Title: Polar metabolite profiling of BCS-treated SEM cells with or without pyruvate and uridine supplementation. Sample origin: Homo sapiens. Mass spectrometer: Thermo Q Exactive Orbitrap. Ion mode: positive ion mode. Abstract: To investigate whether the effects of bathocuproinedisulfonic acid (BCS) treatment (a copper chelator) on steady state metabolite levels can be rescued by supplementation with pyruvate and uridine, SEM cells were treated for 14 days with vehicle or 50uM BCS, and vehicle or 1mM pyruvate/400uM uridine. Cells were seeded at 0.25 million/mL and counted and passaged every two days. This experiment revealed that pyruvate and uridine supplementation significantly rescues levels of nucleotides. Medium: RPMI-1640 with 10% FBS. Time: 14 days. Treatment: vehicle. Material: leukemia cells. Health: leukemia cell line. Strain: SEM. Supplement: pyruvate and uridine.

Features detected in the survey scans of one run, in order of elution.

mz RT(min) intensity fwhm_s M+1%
227.086 6.82 2.5e5 15 -
345.085 6.82 1.5e5 41 24
134.081 6.82 1.2e5 21 -
230.026 6.82 7.1e4 36 -
462.985 6.82 4.1e4 29 -
159.149 6.84 9.4e4 12 -
210.100 6.84 5.0e4 56 -
247.042 6.84 4.3e4 39 -
173.055 6.87 1.6e5 15 -
214.032 6.87 9.3e4 33 -
202.016 6.87 4.1e4 32 -
431.381 6.87 4.0e4 35 -
148.097 6.89 2.6e5 18 -
130.086 6.92 2.0e5 20 -
300.068 6.92 1.5e5 17 -
102.091 6.92 3.8e4 27 -
144.102 6.95 4.2e4 42 -
214.143 6.97 4.0e5 12 12
166.097 6.97 3.0e5 12 9
397.143 6.97 7.7e4 14 -
120.061 6.97 5.5e4 11 -
374.985 6.97 4.9e4 33 -
174.997 7.00 7.4e4 20 -
358.195 7.00 4.8e4 18 -
243.964 7.00 3.6e4 12 -
202.118 7.02 1.3e5 30 -
120.070 7.02 5.7e4 14 -
166.122 7.02 5.6e4 8 -
199.001 7.02 5.0e4 27 -
229.154 7.02 4.5e4 26 -
367.091 7.05 1.9e5 23 -
162.997 7.05 8.5e4 15 -
299.110 7.05 5.5e4 24 -
261.120 7.05 4.8e4 24 -
255.008 7.05 4.5e4 15 -
112.099 7.05 4.1e4 12 -
416.001 7.05 3.7e4 20 -
103.039 7.07 1.8e5 20 -
232.042 7.07 1.5e5 33 -
721.500 7.07 1.3e5 87 -
183.061 7.07 7.8e4 21 -
309.039 7.07 6.6e4 23 -
380.993 7.07 6.6e4 12 -
236.997 7.07 3.9e4 11 -
136.105 7.07 3.6e4 8 -
302.242 7.07 3.6e4 32 -
444.377 7.10 1.5e5 118 35
440.941 7.10 1.2e5 29 -
162.008 7.10 7.5e4 20 -
457.302 7.10 6.5e4 123 -
85.028 7.10 5.9e4 27 -
142.035 7.10 5.7e4 35 -
184.144 7.10 5.6e4 8 -
396.158 7.10 5.1e4 9 -
158.012 7.10 4.4e4 23 -
140.002 7.12 3.1e5 30 -
222.054 7.12 1.5e5 26 -
206.077 7.12 1.3e5 32 -
201.159 7.12 1.2e5 8 -
157.133 7.12 8.6e4 23 -
246.074 7.12 7.3e4 54 -
158.081 7.12 5.3e4 63 -
199.039 7.12 3.8e4 20 -
117.074 7.15 5.0e5 5 -
241.079 7.15 2.1e5 9 -
224.039 7.15 1.2e5 21 -
601.332 7.15 6.6e4 10 -
177.088 7.15 4.6e4 6 -
114.127 7.15 4.2e4 12 -
234.076 7.17 5.2e5 90 -
299.083 7.17 4.8e5 12 15
101.107 7.17 2.8e5 9 -
230.113 7.17 2.5e5 17 -
159.185 7.17 2.2e5 68 -
410.966 7.17 1.6e5 9 -
171.076 7.17 1.6e5 12 -
413.139 7.17 1.4e5 9 -
160.096 7.17 1.2e5 18 -
201.087 7.17 1.1e5 12 -
792.932 7.17 8.4e4 6 -
315.058 7.17 7.7e4 12 -
227.102 7.17 4.9e4 12 -
249.134 7.17 4.9e4 9 -
190.199 7.17 4.9e4 53 -
404.959 7.20 5.0e5 9 19
245.076 7.20 4.5e5 10 -
189.087 7.20 4.5e5 10 -
259.092 7.20 4.4e5 16 10
167.081 7.20 4.2e5 12 -
776.959 7.20 3.2e5 7 39
164.091 7.20 2.2e5 10 -
123.096 7.20 2.1e5 10 -
754.974 7.20 1.8e5 7 -
213.087 7.20 1.6e5 12 -
216.097 7.20 1.4e5 7 -
198.087 7.20 1.3e5 9 -
653.099 7.20 1.3e5 6 -
205.081 7.20 1.3e5 9 -
461.357 7.20 1.3e5 89 34
600.073 7.20 1.2e5 7 -
228.097 7.20 1.1e5 9 -
278.073 7.20 1.1e5 7 -
279.057 7.20 1.0e5 13 -
280.089 7.20 1.0e5 9 -
120.062 7.20 8.3e4 14 -
267.108 7.20 8.1e4 7 -
377.164 7.20 7.8e4 34 -
149.070 7.20 7.6e4 10 -
154.049 7.20 7.2e4 18 -
126.055 7.20 6.9e4 28 -
195.076 7.20 6.5e4 10 -
89.107 7.20 6.2e4 56 -
76.088 7.20 6.1e4 6 -
217.081 7.22 5.2e5 9 -
182.048 7.22 4.9e5 9 -
367.003 7.22 3.8e5 10 20
158.044 7.22 3.1e5 9 -
261.144 7.22 3.0e5 10 -
187.107 7.22 2.5e5 10 -
297.068 7.22 2.4e5 9 -
274.079 7.22 2.3e5 7 -
559.994 7.22 2.3e5 9 27
174.076 7.22 2.1e5 10 -
207.062 7.22 2.1e5 9 -
124.063 7.22 1.9e5 9 -
130.122 7.22 1.8e5 28 -
325.062 7.22 1.8e5 9 -
387.101 7.22 1.6e5 9 -
131.118 7.22 1.4e5 208 -
258.107 7.22 1.3e5 7 -
433.106 7.22 1.3e5 7 -
141.066 7.22 1.2e5 16 -
234.096 7.22 1.1e5 94 -
146.081 7.22 1.1e5 10 -
144.065 7.22 8.9e4 10 -
173.092 7.22 7.4e4 9 -
252.996 7.22 6.8e4 156 -
287.086 7.22 6.5e4 10 -
294.081 7.22 6.4e4 13 -
147.091 7.22 6.1e4 68 -
339.025 7.22 6.0e4 9 -
288.202 7.22 5.9e4 12 -
81.044 7.22 5.8e4 115 -
271.092 7.22 5.4e4 10 -
188.091 7.22 5.2e4 42 -
186.076 7.22 5.2e4 12 -
159.112 7.22 5.1e4 77 -
168.076 7.22 4.7e4 7 -
186.112 7.22 4.5e4 63 -
187.071 7.22 4.2e4 9 -
160.133 7.25 4.6e5 12 -
183.076 7.25 3.3e5 10 -
172.060 7.25 2.9e5 15 -
157.060 7.25 2.1e5 10 -
155.010 7.25 2.0e5 9 -
276.070 7.25 1.8e5 10 -
199.071 7.25 1.6e5 12 -
304.149 7.25 1.2e5 6 -
244.080 7.25 9.1e4 10 -
371.052 7.25 7.3e4 6 -
334.159 7.25 7.1e4 6 -
153.065 7.25 7.0e4 9 -
322.075 7.25 6.8e4 16 -
243.097 7.25 6.1e4 9 -
95.060 7.25 5.4e4 65 -
187.144 7.25 4.3e4 12 -
685.195 7.25 4.3e4 92 -
179.106 7.25 4.2e4 20 -
216.086 7.25 3.7e4 15 -
257.185 7.27 3.3e5 9 -
124.087 7.27 2.7e5 28 -
320.076 7.27 2.3e5 9 -
116.036 7.27 2.2e5 10 -
217.117 7.27 2.1e5 13 -
122.079 7.27 2.0e5 10 -
288.070 7.27 1.9e5 9 -
116.063 7.27 1.8e5 12 -
270.073 7.27 1.6e5 7 -
538.003 7.27 1.4e5 10 -
128.034 7.27 1.2e5 12 -
304.065 7.27 1.2e5 10 -
127.050 7.27 1.1e5 10 -
142.050 7.27 8.7e4 19 -
293.195 7.27 8.7e4 181 -
184.060 7.27 7.8e4 42 -
215.102 7.27 7.8e4 9 -
112.039 7.27 7.3e4 12 -
164.055 7.27 6.0e4 10 -
177.054 7.27 5.6e4 30 -
184.180 7.27 5.1e4 32 -
294.226 7.27 5.1e4 100 -
415.096 7.27 4.9e4 7 -
418.959 7.30 3.3e5 7 -
176.091 7.30 2.1e5 12 -
392.164 7.30 1.4e5 10 -
256.175 7.30 9.5e4 21 -
404.116 7.30 9.4e4 6 -
176.128 7.30 9.1e4 9 -
302.098 7.30 7.9e4 12 -
172.096 7.30 7.9e4 153 -
326.252 7.30 7.1e4 12 -
291.081 7.30 6.4e4 9 -
141.091 7.30 5.6e4 56 -
442.097 7.30 5.3e4 7 -
165.113 7.30 5.1e4 85 -
359.252 7.30 5.1e4 15 -
122.048 7.30 5.0e4 10 -
152.070 7.30 4.7e4 27 -
71.085 7.30 4.7e4 18 -
71.085 7.30 4.2e4 24 -
157.097 7.32 1.6e5 15 -
154.044 7.32 1.5e5 188 -
244.093 7.32 1.5e5 10 -
165.065 7.32 1.2e5 12 -
231.133 7.32 1.1e5 7 -
460.202 7.32 1.1e5 53 -
354.200 7.32 1.0e5 16 -
778.507 7.32 9.2e4 15 -
434.332 7.32 8.9e4 38 -
290.268 7.32 8.6e4 153 -
152.016 7.32 8.5e4 35 -
219.018 7.32 6.8e4 15 -
175.090 7.32 6.5e4 124 -
358.116 7.32 6.4e4 7 -
151.111 7.32 6.4e4 50 -
261.242 7.32 5.8e4 66 -
368.262 7.32 5.7e4 30 -
270.115 7.32 5.4e4 9 -
476.304 7.32 4.3e4 10 -
291.252 7.32 4.1e4 29 -
152.047 7.35 4.8e5 191 -
294.053 7.35 3.2e5 194 -
174.997 7.35 2.5e5 10 -
155.045 7.35 2.3e5 10 -
136.021 7.35 2.0e5 1077 -
366.049 7.35 1.9e5 10 -
327.157 7.35 1.7e5 10 -
481.113 7.35 1.4e5 9 -
356.121 7.35 9.8e4 16 -
142.086 7.35 9.5e4 19 -
208.074 7.35 9.1e4 13 -
295.210 7.35 9.0e4 155 -
758.211 7.35 8.3e4 45 68
198.148 7.35 7.6e4 95 -
233.174 7.35 7.2e4 83 -
207.123 7.35 6.9e4 47 -
279.179 7.35 6.5e4 71 -
309.039 7.35 6.4e4 20 -
203.062 7.35 5.4e4 10 -
146.117 7.37 2.1e5 12 -
121.087 7.37 1.9e5 13 -
194.048 7.37 1.1e5 18 -
684.194 7.37 1.0e5 42 -
501.388 7.37 1.0e5 18 -
73.065 7.37 9.6e4 108 -
323.107 7.37 9.5e4 12 -
221.138 7.37 7.2e4 38 -
123.099 7.37 7.2e4 95 -
314.145 7.37 7.0e4 36 -
194.102 7.37 5.8e4 7 -
193.158 7.37 5.6e4 59 -
202.143 7.37 4.3e4 51 -
193.133 7.37 4.1e4 21 -
186.149 7.37 3.9e4 32 -
158.092 7.40 1.7e5 13 -
647.454 7.40 8.6e4 53 -
228.086 7.40 6.0e4 6 -
143.154 7.40 5.3e4 57 -
128.107 7.40 5.2e4 9 -
179.081 7.40 4.9e4 25 -
115.039 7.42 1.7e5 17 -
308.133 7.42 1.6e5 20 -
321.127 7.42 1.3e5 16 -
367.047 7.42 6.5e4 17 -
174.112 7.42 6.5e4 44 -
310.175 7.42 6.2e4 16 -
227.054 7.42 6.1e4 15 -
267.195 7.42 4.7e4 20 -
612.176 7.42 4.7e4 15 -
246.060 7.42 4.5e4 22 -
112.075 7.42 4.2e4 26 -
241.154 7.45 3.4e5 18 16
203.138 7.45 2.2e5 15 -
221.112 7.45 1.0e5 47 -
157.170 7.45 8.9e4 83 -
456.161 7.45 7.1e4 9 -
197.044 7.45 6.0e4 15 -
344.095 7.45 5.6e4 9 -
276.195 7.45 4.8e4 45 -
150.127 7.47 1.1e5 101 -
131.162 7.47 9.3e4 68 -
255.008 7.47 5.2e4 41 -
107.070 7.47 4.2e4 47 -
285.057 7.50 4.1e5 20 12
230.065 7.50 2.8e5 24 12
301.031 7.50 1.1e5 12 -
178.159 7.50 7.7e4 60 -
192.097 7.50 7.2e4 11 -
312.113 7.50 5.1e4 47 -
211.132 7.50 4.6e4 16 -
125.107 7.50 4.6e4 20 -
156.138 7.50 4.5e4 104 -
515.410 7.50 3.6e4 14 -
444.148 7.52 4.9e5 11 20
217.081 7.52 4.6e5 15 -
137.059 7.52 6.0e4 23 -
164.143 7.52 5.8e4 53 -
330.007 7.52 5.8e4 160 -
304.247 7.52 5.1e4 51 -
141.138 7.52 4.4e4 42 -
389.030 7.52 4.3e4 11 -
173.081 7.55 4.6e5 15 -
147.044 7.55 4.1e5 12 -
189.123 7.55 3.1e5 12 -
129.064 7.55 1.1e5 8 -
118.065 7.55 1.0e5 17 -
98.077 7.55 9.2e4 9 -
132.065 7.55 8.2e4 23 -
126.072 7.55 5.9e4 8 -
89.071 7.55 5.6e4 44 -
190.101 7.55 5.6e4 9 -
101.069 7.55 5.6e4 6 -
139.111 7.55 4.9e4 54 -
432.158 7.55 4.7e4 9 -
159.112 7.55 4.1e4 41 -
110.060 7.55 4.0e4 29 -
119.049 7.57 4.9e5 11 -
144.096 7.57 3.3e5 12 -
399.144 7.57 3.2e5 12 -
389.117 7.57 2.0e5 12 28
194.112 7.57 1.4e5 14 -
303.081 7.57 1.4e5 20 -
129.091 7.57 1.3e5 14 -
150.076 7.57 9.8e4 17 -
155.070 7.57 9.1e4 21 -
114.072 7.57 6.1e4 11 -
184.180 7.57 6.0e4 48 -
192.120 7.57 5.8e4 8 -
95.060 7.57 5.5e4 53 -
256.106 7.57 5.0e4 6 -
182.092 7.57 4.6e4 8 -
261.060 7.57 4.5e4 15 -
121.065 7.57 4.4e4 6 -
125.096 7.57 4.3e4 53 -
162.039 7.57 3.9e4 11 -
263.040 7.57 3.8e4 23 -
212.102 7.60 4.3e5 14 11
201.050 7.60 1.6e5 15 -
382.132 7.60 1.3e5 24 -
319.062 7.60 7.2e4 27 -
431.382 7.60 5.6e4 50 -
430.238 7.60 5.3e4 6 -
185.164 7.60 5.0e4 45 -
121.086 7.60 4.7e4 9 -
230.174 7.60 4.5e4 51 -
122.081 7.62 5.0e5 12 -
170.128 7.62 3.1e5 29 -
262.091 7.62 2.4e5 17 -
206.102 7.62 2.3e5 18 -
786.156 7.62 2.3e5 9 30
177.159 7.62 1.6e5 29 -
189.087 7.62 1.6e5 15 -
257.089 7.62 8.3e4 14 -
575.126 7.62 7.6e4 12 -
97.991 7.62 5.4e4 42 -
348.101 7.62 5.0e4 11 -
400.252 7.62 4.1e4 12 -
146.081 7.65 1.2e5 12 -
164.091 7.65 4.3e4 15 -
272.137 7.65 3.9e4 18 -
319.075 7.67 7.4e4 18 -
215.175 7.70 8.5e4 14 -
257.026 7.70 8.4e4 17 -
252.107 7.72 1.6e5 56 -
229.154 7.72 1.1e5 18 -
152.056 7.72 5.7e4 44 -
124.087 7.75 2.1e5 89 -
228.122 7.75 4.4e4 33 -
339.025 7.75 4.3e4 20 -
199.071 7.75 4.3e4 8 -
179.127 7.75 4.1e4 36 -
303.117 7.77 9.9e4 15 -
359.011 7.77 9.3e4 30 -
280.102 7.77 7.5e4 14 -
164.067 7.77 6.8e4 42 -
231.030 7.77 5.8e4 38 -
195.138 7.77 4.3e4 27 -
247.057 7.80 5.9e4 9 -
358.195 7.80 5.7e4 17 -
89.079 7.80 4.0e4 29 -
327.102 7.82 2.0e5 44 -
360.116 7.82 6.2e4 29 -
162.105 7.82 4.3e4 8 -
178.107 7.82 4.1e4 24 -
186.112 7.82 3.9e4 17 -
186.076 7.82 3.9e4 17 -
235.080 7.82 3.8e4 21 -
156.029 7.85 4.3e5 11 -
134.081 7.85 1.4e5 21 -
89.034 7.85 1.3e5 18 -
